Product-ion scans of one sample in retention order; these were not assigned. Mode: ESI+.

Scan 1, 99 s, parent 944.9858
944.986; 100 | 898.663; 46 | 813.851; 35 | 754.688; 30 | 728.749; 29 | 786.771; 28 | 133.072; 18

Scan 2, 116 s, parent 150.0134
135.103; 100 | 136.109; 47 | 110.974; 26 | 90.978; 23 | 104.011; 23 | 150.013; 22 | 116.937; 20 | 106.004; 20 | 120.996; 18 | 134.945; 18
148.110; 16

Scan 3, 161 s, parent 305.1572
305.158; 100 | 219.915; 24 | 220.855; 24 | 163.043; 22 | 189.023; 22 | 303.195; 22 | 224.913; 21 | 244.913; 20 | 97.989; 20 | 201.893; 20
259.113; 19 | 113.935; 19 | 229.886; 18 | 127.031; 18 | 242.927; 18 | 226.915; 17 | 132.937; 17 | 236.931; 16 | 263.940; 16 | 113.057; 15
169.028; 15 | 144.019; 15 | 221.026; 14 | 117.071; 14 | 264.892; 12 | 175.914; 12 | 196.023; 12 | 287.963; 11 | 216.933; 10 | 171.169; 7
228.904; 7 | 189.133; 5

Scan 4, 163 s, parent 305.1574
305.159; 100 | 147.115; 14 | 225.936; 14 | 186.871; 14 | 174.908; 14 | 262.066; 13 | 141.000; 13 | 112.969; 12 | 242.915; 12 | 101.949; 12
156.072; 12 | 222.930; 12 | 229.890; 12 | 280.938; 12 | 190.930; 12 | 217.091; 12 | 91.062; 11 | 171.070; 11 | 189.005; 11 | 290.068; 11
145.017; 10 | 264.051; 9 | 200.916; 9 | 165.136; 8 | 242.874; 8 | 234.938; 8 | 234.030; 8 | 263.918; 7 | 134.922; 7 | 94.044; 6
188.037; 4

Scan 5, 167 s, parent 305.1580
305.158; 100 | 135.117; 8 | 224.031; 8 | 118.001; 8 | 244.306; 7 | 110.978; 6 | 174.059; 6 | 229.039; 6 | 124.987; 5 | 175.150; 5
218.878; 5 | 250.907; 5 | 263.902; 5 | 153.021; 5 | 280.931; 4 | 261.119; 4 | 192.912; 4 | 246.870; 4 | 244.910; 4 | 237.885; 3
268.839; 3 | 179.902; 3 | 242.924; 3 | 142.999; 3 | 169.992; 2 | 177.091; 2 | 303.181; 2

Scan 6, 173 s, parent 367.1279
233.067; 100 | 277.098; 89 | 207.051; 55 | 145.019; 30 | 189.042; 25 | 251.084; 25 | 212.048; 20 | 346.976; 20 | 321.124; 19 | 100.989; 19
299.178; 19 | 233.935; 18 | 143.004; 18 | 348.159; 18 | 205.906; 17 | 207.938; 17 | 205.118; 16 | 213.889; 16 | 215.063; 16 | 275.081; 15
322.128; 15 | 225.060; 15 | 308.946; 15 | 347.155; 15 | 224.901; 14 | 175.026; 14 | 176.961; 14 | 341.228; 14 | 276.846; 14 | 317.200; 13
321.138; 13 | 234.072; 13 | 324.924; 13 | 264.173; 13 | 128.141; 13 | 208.090; 13

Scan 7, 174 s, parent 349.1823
349.184; 100 | 198.929; 11 | 219.909; 11 | 226.004; 10 | 225.065; 10 | 287.932; 10 | 254.946; 10 | 211.961; 9 | 233.938; 9 | 212.149; 8
316.120; 8 | 269.894; 7 | 347.161; 7 | 203.020; 7 | 134.943; 6 | 112.082; 6 | 258.866; 6 | 258.076; 5 | 182.955; 4

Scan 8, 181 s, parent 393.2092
393.209; 100 | 203.173; 12 | 188.895; 11 | 354.857; 11 | 243.892; 10 | 149.027; 10 | 312.085; 10 | 220.896; 9 | 234.932; 9 | 250.948; 9
269.884; 9 | 99.040; 8 | 207.044; 8 | 251.074; 8 | 332.944; 8 | 359.136; 8 | 389.997; 8 | 182.904; 8 | 194.930; 8 | 232.929; 8
205.047; 8 | 187.075; 8 | 197.881; 7 | 159.025; 6 | 311.825; 6 | 296.139; 6 | 260.926; 6 | 274.158; 5 | 272.943; 3 | 275.818; 3
157.095; 3 | 184.906; 3 | 391.661; 3

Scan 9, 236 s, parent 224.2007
224.199; 100 | 101.949; 21 | 215.195; 14 | 138.124; 9 | 201.182; 9 | 121.101; 8 | 222.188; 7 | 216.206; 7 | 211.194; 7 | 208.205; 7
146.121; 6 | 220.213; 6 | 124.112; 5 | 222.222; 5 | 167.162; 5 | 154.136; 5 | 165.166; 5 | 182.049; 5 | 145.132; 5 | 96.083; 5
137.132; 5 | 160.986; 5 | 196.170; 5 | 134.942; 4 | 109.104; 4 | 163.007; 4 | 210.111; 4 | 206.208; 4

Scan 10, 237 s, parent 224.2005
224.200; 100 | 101.950; 17 | 208.211; 17 | 215.194; 13 | 201.181; 13 | 210.187; 13 | 222.181; 13 | 95.087; 8 | 116.973; 8 | 199.891; 8
152.149; 7 | 135.118; 7 | 141.149; 7 | 209.203; 7 | 212.008; 6 | 127.010; 6 | 178.999; 6 | 119.961; 6 | 128.983; 6 | 159.947; 6
186.053; 6 | 96.081; 6 | 98.092; 6 | 123.101; 6 | 142.972; 6 | 192.178; 6 | 113.104; 6 | 184.001; 6 | 208.163; 6 | 140.955; 6
144.969; 6 | 141.942; 6 | 134.938; 5 | 152.950; 5 | 166.944; 5 | 196.163; 5

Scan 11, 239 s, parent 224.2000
224.201; 100 | 101.949; 83 | 142.975; 76 | 188.040; 32 | 159.970; 28 | 155.946; 27 | 144.063; 27 | 99.968; 25 | 143.960; 25 | 144.924; 24
141.935; 22 | 184.950; 22 | 157.975; 22 | 116.968; 21 | 123.116; 21 | 166.158; 21 | 160.988; 21 | 117.981; 20 | 182.960; 20 | 166.918; 20
127.973; 19 | 182.899; 18 | 111.046; 17 | 121.062; 16 | 103.975; 15 | 141.038; 14 | 214.945; 14 | 162.941; 14

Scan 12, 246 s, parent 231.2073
231.207; 100 | 101.951; 20 | 217.186; 20 | 167.144; 19 | 222.200; 19 | 210.186; 17 | 215.087; 17 | 109.045; 16 | 165.940; 16 | 180.155; 16
225.205; 16 | 137.977; 15 | 152.151; 15 | 170.961; 15 | 226.193; 15 | 158.967; 14 | 210.033; 14 | 198.940; 14 | 204.179; 14 | 208.159; 13
221.204; 13 | 222.176; 12 | 157.048; 12 | 131.051; 12 | 196.168; 12 | 224.199; 12 | 97.997; 11 | 101.023; 11 | 208.220; 11 | 210.896; 11
162.918; 10 | 163.027; 10 | 223.189; 10

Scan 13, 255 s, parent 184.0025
101.951; 100 | 98.964; 18 | 108.061; 16 | 119.091; 14 | 139.005; 12 | 116.971; 11 | 129.950; 11 | 128.938; 9 | 127.056; 5

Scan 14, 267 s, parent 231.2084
231.208; 100 | 217.159; 33 | 210.186; 18 | 109.103; 17 | 222.200; 17 | 140.917; 16 | 201.125; 16 | 119.961; 15 | 125.986; 15 | 126.124; 15
130.959; 15 | 178.993; 14 | 201.040; 14 | 94.060; 13 | 143.037; 13 | 162.005; 13 | 171.115; 13 | 152.149; 13 | 97.989; 12 | 125.120; 12
176.940; 12 | 186.982; 12 | 97.070; 11 | 158.935; 11 | 191.946; 11 | 200.953; 10 | 184.125; 10 | 208.203; 10 | 218.163; 10

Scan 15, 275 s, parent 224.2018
224.201; 100 | 101.950; 33 | 215.194; 21 | 181.086; 13 | 202.969; 12 | 166.145; 12 | 180.931; 11 | 137.130; 11 | 143.955; 11 | 84.966; 10
170.964; 10 | 100.111; 10 | 172.986; 10 | 111.981; 10 | 116.971; 10 | 137.023; 9 | 210.184; 9 | 117.973; 9 | 175.034; 9 | 97.968; 9
178.998; 9 | 97.062; 9 | 206.187; 9 | 136.941; 9 | 209.209; 9 | 206.981; 8 | 221.213; 8 | 107.008; 8 | 208.206; 8 | 126.970; 7
119.959; 7 | 153.024; 7 | 220.214; 7 | 155.012; 7 | 185.980; 7

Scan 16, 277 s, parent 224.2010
224.200; 100 | 101.950; 22 | 116.933; 18 | 113.093; 18 | 222.212; 17 | 215.198; 17 | 210.180; 16 | 164.142; 16 | 140.967; 15 | 210.047; 15
159.982; 14 | 160.992; 14 | 119.992; 13 | 163.111; 13 | 126.968; 13 | 130.921; 13 | 137.139; 13 | 141.026; 13 | 176.983; 13 | 208.208; 13
157.018; 13 | 168.976; 12 | 137.968; 12 | 207.032; 12 | 188.917; 12 | 143.960; 11 | 190.015; 11 | 119.963; 11 | 144.919; 11 | 100.971; 11
127.970; 11 | 149.096; 11 | 123.079; 10 | 142.978; 10 | 211.061; 10 | 204.890; 9

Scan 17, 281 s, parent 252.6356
105.071; 100 | 176.100; 78 | 187.147; 62 | 131.080; 58 | 113.984; 55 | 221.089; 47 | 204.133; 45 | 223.138; 45 | 150.008; 45 | 213.121; 45
240.134; 44 | 189.111; 42 | 157.076; 40 | 203.117; 40 | 229.058; 39 | 231.131; 39 | 95.085; 38 | 159.113; 38 | 185.082; 38 | 112.006; 38
143.025; 38 | 169.095; 38

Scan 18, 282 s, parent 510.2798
510.280; 100 | 474.259; 24 | 456.250; 21 | 457.251; 11 | 475.259; 11 | 395.175; 10 | 508.254; 9 | 213.168; 8 | 504.263; 8 | 209.079; 7
408.178; 7 | 438.241; 7 | 490.344; 7 | 497.181; 7 | 309.108; 7 | 265.139; 7 | 319.125; 7 | 260.952; 7 | 353.939; 7 | 404.035; 6
454.249; 6 | 337.248; 6 | 298.112; 6 | 411.251; 6 | 409.268; 6 | 112.118; 6 | 412.279; 6 | 507.280; 6 | 359.219; 6 | 366.148; 6
388.235; 6 | 144.060; 5 | 309.917; 5 | 505.266; 5 | 342.159; 5 | 424.866; 5

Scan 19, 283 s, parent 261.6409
162.969; 100 | 220.084; 99 | 174.095; 97 | 143.054; 96 | 203.102; 96 | 253.128; 96 | 91.054; 90 | 96.995; 86 | 235.121; 86 | 187.143; 84
110.997; 80 | 129.980; 77 | 191.007; 77 | 225.167; 75 | 213.125; 74 | 214.941; 73 | 242.192; 71 | 244.132; 71 | 173.002; 70 | 137.048; 68
197.098; 67 | 198.114; 67 | 231.162; 67 | 161.135; 64 | 229.078; 62 | 169.085; 59

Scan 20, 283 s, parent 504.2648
504.261; 100 | 502.465; 17 | 204.057; 14 | 331.936; 14 | 425.063; 14 | 213.927; 14 | 232.929; 13 | 334.916; 13 | 486.249; 13 | 228.934; 12
318.901; 12 | 336.984; 11 | 146.076; 11 | 392.221; 11 | 247.201; 11 | 388.866; 11 | 256.894; 9 | 350.026; 9 | 406.246; 9 | 450.233; 9
339.931; 9 | 447.260; 9 | 502.217; 9 | 238.106; 9 | 320.317; 8 | 390.339; 8 | 140.143; 8 | 338.945; 7 | 479.166; 7 | 487.260; 7
335.171; 7 | 321.122; 7 | 344.873; 7 | 367.070; 6 | 488.249; 6 | 339.125; 6

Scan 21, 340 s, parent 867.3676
453.168; 100 | 454.170; 27 | 455.170; 20 | 226.946; 11 | 183.122; 9 | 405.239; 8 | 487.708; 8 | 405.676; 7 | 776.727; 7 | 751.952; 7
524.869; 7 | 573.302; 7 | 812.721; 7 | 471.858; 6 | 456.143; 6 | 618.796; 6 | 645.808; 6 | 343.183; 6 | 779.053; 6 | 453.268; 6
459.234; 6 | 243.942; 5 | 228.982; 5 | 487.848; 5 | 840.287; 5 | 456.180; 4 | 437.183; 4 | 624.975; 4 | 312.135; 4 | 458.888; 4
511.892; 4 | 647.838; 4 | 719.729; 4 | 720.787; 4 | 656.320; 4 | 578.785; 3

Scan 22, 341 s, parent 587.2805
173.077; 100 | 437.192; 70 | 438.197; 17 | 338.919; 12 | 158.959; 11 | 195.144; 10 | 539.154; 10 | 379.132; 10 | 451.868; 10 | 459.247; 9
341.117; 9 | 107.970; 9 | 439.192; 8 | 347.892; 8 | 441.136; 8 | 585.373; 8 | 454.868; 8 | 268.888; 7 | 373.853; 7 | 392.891; 7
305.973; 7 | 362.849; 7 | 156.951; 7 | 317.942; 7 | 382.939; 6 | 584.141; 6 | 218.990; 6 | 402.903; 6 | 451.170; 6 | 453.155; 6
321.076; 6 | 543.242; 6 | 333.126; 5 | 404.895; 5 | 351.864; 5 | 486.223; 5

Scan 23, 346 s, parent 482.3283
184.075; 100 | 279.133; 18 | 185.112; 17 | 365.184; 16 | 292.928; 15 | 280.858; 14 | 175.946; 14 | 257.929; 14 | 442.282; 13 | 334.162; 12
358.194; 12 | 165.090; 12 | 274.810; 12 | 293.129; 11 | 390.878; 11 | 369.996; 10 | 270.882; 10 | 320.174; 9 | 279.346; 5

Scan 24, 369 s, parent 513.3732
184.070; 100 | 104.107; 83 | 513.370; 31 | 124.999; 19 | 185.076; 17 | 166.060; 10 | 105.113; 10 | 139.024; 10 | 455.276; 10 | 182.035; 9
325.269; 9 | 155.002; 9 | 198.081; 9 | 93.066; 9 | 199.027; 9 | 97.901; 9 | 263.126; 8 | 403.255; 8 | 432.203; 8 | 455.240; 8
235.148; 8 | 511.352; 8 | 339.216; 8 | 95.086; 7 | 258.281; 7 | 97.103; 7 | 228.919; 7 | 90.974; 7 | 181.028; 7 | 107.055; 7
186.078; 7 | 364.025; 7 | 271.154; 7 | 290.980; 6 | 458.927; 6 | 508.803; 6

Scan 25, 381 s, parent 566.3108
104.107; 100 | 445.255; 27 | 461.234; 22 | 435.225; 20 | 430.233; 20 | 380.160; 18 | 203.139; 18 | 308.021; 17 | 520.288; 17 | 470.761; 16
324.882; 15 | 288.923; 15 | 216.989; 15 | 162.949; 14 | 268.037; 14 | 226.945; 14 | 485.250; 14 | 288.028; 13 | 436.925; 13 | 480.243; 13
180.952; 13 | 313.057; 13 | 269.016; 13 | 158.957; 13 | 236.983; 13 | 507.243; 13 | 463.273; 12 | 504.284; 12 | 417.234; 12 | 434.860; 12
218.975; 12 | 455.264; 12 | 468.764; 11 | 479.227; 11 | 286.048; 11 | 333.152; 11

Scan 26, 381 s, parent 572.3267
445.265; 100 | 104.106; 78 | 504.346; 53 | 184.077; 39 | 446.268; 26 | 570.352; 23 | 210.951; 20 | 423.223; 20 | 401.239; 17 | 290.936; 16
497.093; 16 | 217.024; 16 | 226.951; 15 | 233.951; 15 | 497.199; 15 | 502.842; 14 | 447.251; 14 | 263.185; 13 | 424.231; 13 | 551.125; 13
146.955; 12 | 486.399; 12 | 506.354; 12 | 506.387; 12 | 348.825; 11 | 569.292; 11 | 174.950; 11 | 491.085; 10 | 512.298; 10 | 372.912; 10
363.237; 10 | 297.037; 9 | 360.038; 9 | 480.187; 9 | 485.189; 8 | 445.667; 8

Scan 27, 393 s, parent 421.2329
321.144; 100 | 146.982; 94 | 221.054; 63 | 203.045; 43 | 322.166; 26 | 241.172; 20 | 247.063; 19 | 158.967; 17 | 313.205; 15 | 148.994; 15
222.057; 15 | 296.161; 14 | 419.197; 14 | 141.089; 13 | 292.906; 13 | 419.258; 13 | 142.096; 12 | 316.897; 12 | 312.836; 11 | 220.931; 11
322.141; 11 | 377.207; 11 | 123.116; 10 | 321.762; 10 | 323.148; 10 | 95.010; 10 | 292.242; 10 | 361.233; 8 | 243.176; 7 | 317.694; 7
364.235; 7 | 321.976; 6 | 419.314; 6 | 320.809; 5 | 405.068; 5

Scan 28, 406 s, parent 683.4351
683.436; 100 | 326.915; 23 | 462.905; 20 | 396.870; 19 | 414.884; 19 | 329.129; 19 | 172.960; 17 | 409.180; 17 | 361.271; 17 | 623.460; 16
411.244; 16 | 681.407; 16 | 371.183; 15 | 599.211; 15 | 226.943; 14 | 380.906; 13 | 288.038; 13 | 350.891; 12 | 356.907; 11 | 402.233; 11
634.345; 11 | 673.383; 11 | 335.138; 11 | 415.216; 11 | 513.091; 11 | 200.956; 10 | 312.920; 10 | 349.241; 9 | 566.812; 7 | 659.016; 7
657.806; 6 | 556.788; 5

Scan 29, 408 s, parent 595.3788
595.382; 100 | 217.160; 16 | 177.081; 14 | 334.917; 14 | 563.355; 14 | 158.963; 13 | 524.853; 13 | 405.265; 13 | 341.737; 12 | 324.897; 12
518.404; 11 | 534.343; 11 | 244.951; 11 | 301.136; 11 | 325.163; 11 | 339.159; 11 | 203.055; 10 | 129.985; 10 | 317.124; 10 | 388.864; 10
346.181; 10 | 288.928; 10 | 412.679; 10 | 511.359; 10 | 346.903; 9 | 365.122; 8 | 483.552; 8 | 469.330; 8 | 513.111; 8 | 304.904; 7
392.869; 7 | 593.677; 7 | 317.209; 7 | 236.923; 7 | 538.173; 7 | 593.391; 6

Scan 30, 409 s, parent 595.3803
595.383; 100 | 469.165; 20 | 158.967; 18 | 450.846; 18 | 302.074; 16 | 324.868; 15 | 215.088; 15 | 424.920; 15 | 325.665; 14 | 161.057; 14
329.172; 14 | 324.893; 14 | 451.256; 13 | 490.279; 13 | 578.207; 13 | 263.153; 12 | 415.874; 12 | 489.266; 12 | 447.358; 12 | 200.959; 11
488.980; 10 | 540.793; 10 | 460.870; 10 | 290.957; 10 | 262.917; 9 | 392.884; 9 | 516.334; 9 | 350.895; 9 | 431.208; 9 | 489.825; 9
517.365; 9 | 534.011; 9 | 403.232; 9 | 500.832; 9 | 525.363; 9 | 589.701; 7

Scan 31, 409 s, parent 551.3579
184.071; 100 | 551.356; 99 | 262.921; 17 | 185.077; 15 | 440.820; 15 | 173.078; 15 | 420.897; 14 | 483.354; 14 | 239.084; 14 | 370.863; 13
215.947; 13 | 363.036; 13 | 262.114; 12 | 350.906; 12 | 369.323; 11 | 271.319; 11 | 491.271; 11 | 533.395; 10 | 283.218; 10 | 325.201; 10
332.241; 10 | 270.310; 9 | 419.188; 9 | 473.343; 9 | 381.131; 7 | 465.045; 7 | 262.956; 6 | 339.173; 6 | 438.212; 6 | 282.900; 5
184.939; 5 | 288.062; 5

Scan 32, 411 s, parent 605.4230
605.427; 100 | 107.968; 15 | 486.725; 14 | 402.948; 13 | 173.092; 13 | 324.208; 13 | 404.924; 13 | 437.309; 12 | 463.167; 12 | 347.204; 12
547.320; 12 | 266.145; 12 | 502.294; 11 | 336.894; 11 | 508.406; 11 | 194.939; 10 | 377.272; 10 | 470.236; 10 | 529.811; 10 | 474.843; 10
331.241; 10 | 482.821; 9 | 600.270; 9 | 262.921; 9 | 487.156; 9 | 393.891; 9 | 587.823; 9 | 200.953; 8 | 418.305; 8 | 547.581; 8
360.897; 8 | 184.066; 7 | 332.227; 7 | 458.920; 7 | 212.936; 7 | 338.891; 7

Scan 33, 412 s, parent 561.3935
561.399; 100 | 288.915; 20 | 559.328; 18 | 220.932; 18 | 295.045; 17 | 285.104; 17 | 432.478; 16 | 226.959; 16 | 457.233; 16 | 405.181; 16
428.300; 15 | 230.929; 15 | 318.238; 14 | 205.065; 14 | 151.154; 13 | 392.889; 12 | 403.160; 12 | 530.421; 12 | 431.250; 12 | 245.023; 11
245.937; 11 | 493.803; 11 | 499.275; 11 | 340.895; 11 | 397.109; 11 | 218.920; 11 | 400.870; 10 | 517.276; 10 | 184.074; 10 | 418.989; 10
202.095; 10 | 255.087; 10 | 347.252; 10 | 371.155; 9 | 470.219; 9 | 401.213; 9

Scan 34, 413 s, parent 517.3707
517.367; 100 | 366.339; 18 | 383.279; 18 | 468.872; 16 | 244.970; 15 | 326.862; 14 | 358.161; 14 | 107.966; 14 | 460.298; 14 | 247.164; 13
416.325; 13 | 140.070; 12 | 158.952; 12 | 251.135; 12 | 515.271; 11 | 382.170; 11 | 411.183; 11 | 459.286; 10 | 251.173; 10 | 515.344; 10
135.082; 9 | 428.238; 9 | 461.254; 9 | 361.161; 9 | 514.066; 9 | 455.001; 9 | 448.167; 8 | 450.377; 8 | 469.325; 8 | 350.996; 8
446.273; 8 | 509.258; 8 | 477.227; 7 | 420.865; 6 | 451.214; 5 | 351.130; 5

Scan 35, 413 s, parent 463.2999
463.302; 100 | 373.162; 18 | 445.340; 14 | 378.192; 14 | 139.031; 13 | 235.055; 13 | 181.089; 12 | 123.052; 11 | 193.004; 11 | 305.901; 11
227.131; 10 | 425.126; 10 | 361.260; 9 | 415.180; 9 | 303.244; 8 | 338.159; 8 | 394.112; 8 | 304.903; 7 | 391.844; 6

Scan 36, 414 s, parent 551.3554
184.074; 100 | 104.107; 70 | 551.359; 55 | 142.061; 18 | 318.862; 18 | 241.215; 17 | 262.925; 17 | 390.277; 17 | 278.898; 16 | 240.104; 16
460.904; 15 | 282.224; 15 | 125.001; 14 | 369.327; 13 | 391.462; 13 | 532.376; 13 | 549.365; 13 | 464.268; 12 | 348.079; 12 | 454.055; 12
185.083; 11 | 199.045; 11 | 349.130; 11 | 359.273; 10 | 413.252; 10 | 524.588; 10 | 258.111; 10 | 436.834; 10 | 548.358; 10 | 363.230; 9
200.956; 9 | 441.305; 9 | 367.322; 8 | 480.406; 8 | 428.106; 8 | 487.274; 8

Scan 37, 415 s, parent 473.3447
473.346; 100 | 457.311; 13 | 165.161; 12 | 193.054; 12 | 222.999; 12 | 269.136; 11 | 135.002; 11 | 396.870; 11 | 200.942; 10 | 123.079; 10
277.245; 10 | 436.006; 9 | 359.212; 9 | 435.163; 9 | 147.115; 9 | 383.832; 8 | 219.099; 8 | 407.185; 8 | 218.919; 7 | 289.154; 7
233.105; 7 | 453.402; 7 | 387.334; 6 | 206.930; 5 | 264.096; 4 | 464.735; 4 | 468.829; 3

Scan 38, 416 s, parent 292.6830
112.991; 100 | 184.073; 96 | 104.107; 88 | 192.958; 74 | 275.175; 56 | 149.037; 56 | 105.108; 55 | 210.970; 47 | 162.947; 45 | 154.940; 42
254.996; 39 | 258.043; 36 | 139.029; 33 | 228.976; 33 | 237.986; 33 | 208.011; 32 | 284.170; 32 | 180.949; 31 | 216.981; 30 | 167.041; 28
207.056; 28 | 132.002; 27 | 254.127; 27 | 226.009; 26 | 124.998; 24 | 130.032; 23 | 136.931; 23 | 138.916; 23 | 236.982; 23 | 185.074; 22
198.977; 22 | 240.035; 22 | 274.949; 22

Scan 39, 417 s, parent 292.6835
184.074; 100 | 104.105; 34 | 210.964; 29 | 162.945; 25 | 112.992; 21 | 180.951; 19 | 192.955; 19 | 194.971; 18 | 136.930; 17 | 291.180; 17
283.834; 16 | 191.106; 16 | 198.974; 15 | 228.983; 15 | 131.004; 15 | 55.085; 14 | 208.001; 14 | 222.018; 13 | 118.918; 13 | 160.040; 13
149.015; 13 | 223.019; 12 | 158.032; 12 | 275.177; 12 | 292.683; 12 | 240.029; 12 | 290.067; 12 | 192.984; 11 | 258.047; 11 | 246.998; 11
273.001; 11 | 111.983; 11 | 248.247; 10 | 244.026; 10 | 262.155; 10

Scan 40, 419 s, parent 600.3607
473.299; 100 | 104.106; 98 | 532.373; 97 | 474.299; 31 | 451.251; 27 | 533.363; 19 | 174.950; 17 | 591.224; 16 | 533.449; 16 | 533.402; 16
264.135; 15 | 291.171; 14 | 515.284; 14 | 541.324; 14 | 475.316; 14 | 416.828; 13 | 135.119; 13 | 532.778; 13 | 158.957; 12 | 453.351; 12
200.953; 11 | 498.260; 11 | 534.379; 11 | 577.221; 11 | 385.198; 10 | 429.275; 10 | 466.982; 10 | 477.191; 10 | 530.543; 9 | 539.229; 9
293.038; 9 | 451.319; 9 | 541.681; 9 | 262.927; 9 | 428.888; 9 | 463.826; 8

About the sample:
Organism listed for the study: Scleractinia
MS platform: maXis
Preparation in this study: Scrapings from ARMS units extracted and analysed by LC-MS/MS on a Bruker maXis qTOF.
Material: ARMS unit scrapings
Method: maXis qTOF LC-MS
Setting: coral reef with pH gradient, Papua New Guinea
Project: Papua New Guinea pH gradient ARMS
